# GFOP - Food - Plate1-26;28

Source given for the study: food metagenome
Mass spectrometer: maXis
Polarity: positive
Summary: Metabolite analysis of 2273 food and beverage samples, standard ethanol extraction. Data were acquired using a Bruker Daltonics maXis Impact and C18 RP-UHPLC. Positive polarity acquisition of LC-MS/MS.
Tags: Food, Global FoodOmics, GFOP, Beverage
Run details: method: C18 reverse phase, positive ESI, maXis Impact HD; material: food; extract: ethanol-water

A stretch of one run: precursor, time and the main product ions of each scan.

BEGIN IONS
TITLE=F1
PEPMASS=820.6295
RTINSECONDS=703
686.441 18
820.628 999
END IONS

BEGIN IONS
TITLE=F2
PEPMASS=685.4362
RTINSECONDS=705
685.436 999
END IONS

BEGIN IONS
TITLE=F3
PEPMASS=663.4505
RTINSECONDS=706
439.204 339
440.211 111
495.268 999
496.269 367
551.329 715
552.333 290
607.393 427
608.395 178
661.541 74
663.457 204
END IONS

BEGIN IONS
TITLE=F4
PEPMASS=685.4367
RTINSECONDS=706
685.436 999
END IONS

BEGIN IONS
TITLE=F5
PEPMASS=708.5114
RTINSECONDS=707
439.206 118
495.267 661
496.271 246
551.330 850
552.331 335
607.392 999
608.395 427
663.455 740
664.459 390
665.463 89
END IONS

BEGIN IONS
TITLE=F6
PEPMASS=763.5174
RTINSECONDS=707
101.071 999
102.071 42
120.968 73
164.009 165
599.501 62
600.511 30
621.488 149
622.490 47
719.462 79
763.509 95
END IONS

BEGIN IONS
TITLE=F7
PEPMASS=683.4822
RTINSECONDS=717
90.976 14
551.344 14
607.398 18
615.497 999
616.500 425
617.504 92
618.503 14
END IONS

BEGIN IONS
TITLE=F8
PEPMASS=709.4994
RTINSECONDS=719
495.273 24
551.337 28
641.512 999
642.519 513
643.518 120
705.802 171
706.134 228
706.470 123
706.804 41
707.492 44
END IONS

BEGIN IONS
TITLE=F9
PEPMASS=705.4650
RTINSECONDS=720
452.288 68
551.328 47
552.334 42
641.511 999
642.515 184
690.124 41
690.469 47
703.543 80
703.603 44
705.464 576
END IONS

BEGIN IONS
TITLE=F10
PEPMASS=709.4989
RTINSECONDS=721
551.327 30
607.398 36
641.514 999
642.516 486
643.519 87
690.464 50
705.800 219
706.132 227
706.469 238
706.802 47
END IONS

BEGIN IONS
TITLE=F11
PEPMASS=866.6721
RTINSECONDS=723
616.501 11
866.669 999
END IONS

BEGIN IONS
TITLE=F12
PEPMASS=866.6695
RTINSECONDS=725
863.513 17
866.672 999
END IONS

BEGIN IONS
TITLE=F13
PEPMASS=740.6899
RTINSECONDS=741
492.552 723
493.553 317
494.555 66
599.503 533
600.511 194
605.472 362
606.479 127
696.713 61
737.536 55
740.691 999
END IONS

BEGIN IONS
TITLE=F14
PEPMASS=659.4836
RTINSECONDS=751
90.977 87
353.270 25
355.282 28
547.473 33
591.496 999
592.500 512
593.511 27
657.439 34
657.508 334
END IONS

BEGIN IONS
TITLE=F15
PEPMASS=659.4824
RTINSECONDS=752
355.284 56
377.267 57
547.472 52
548.475 56
591.500 999
592.499 352
593.505 87
657.510 396
END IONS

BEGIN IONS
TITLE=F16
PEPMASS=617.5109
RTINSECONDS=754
331.217 202
339.223 398
339.291 114
340.228 173
357.234 164
540.002 257
614.504 478
615.005 367
615.510 156
617.511 999
END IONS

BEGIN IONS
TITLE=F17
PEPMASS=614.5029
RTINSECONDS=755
313.267 217
331.217 373
339.222 940
339.294 292
357.232 360
395.249 183
495.386 178
577.518 369
612.534 244
614.507 999
END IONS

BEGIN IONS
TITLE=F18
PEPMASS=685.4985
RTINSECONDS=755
90.977 107
617.421 55
617.513 999
618.516 413
619.516 159
682.417 58
682.585 58
683.433 133
683.500 52
END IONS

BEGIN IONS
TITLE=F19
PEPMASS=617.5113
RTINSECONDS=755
313.274 80
331.218 79
339.222 184
340.220 61
357.229 94
540.001 116
558.021 56
614.499 119
615.003 77
617.511 999
END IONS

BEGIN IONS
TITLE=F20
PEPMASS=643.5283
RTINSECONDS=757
339.221 102
339.291 40
357.237 61
640.424 37
640.517 82
641.020 102
643.527 999
END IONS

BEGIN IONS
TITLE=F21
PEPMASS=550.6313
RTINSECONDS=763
125.106 104
165.089 30
547.411 31
550.629 999
END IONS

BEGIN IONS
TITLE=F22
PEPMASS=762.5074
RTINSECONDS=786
120.966 439
164.009 999
439.223 170
599.503 659
600.506 192
621.487 960
622.493 328
719.463 600
720.467 239
762.500 876
END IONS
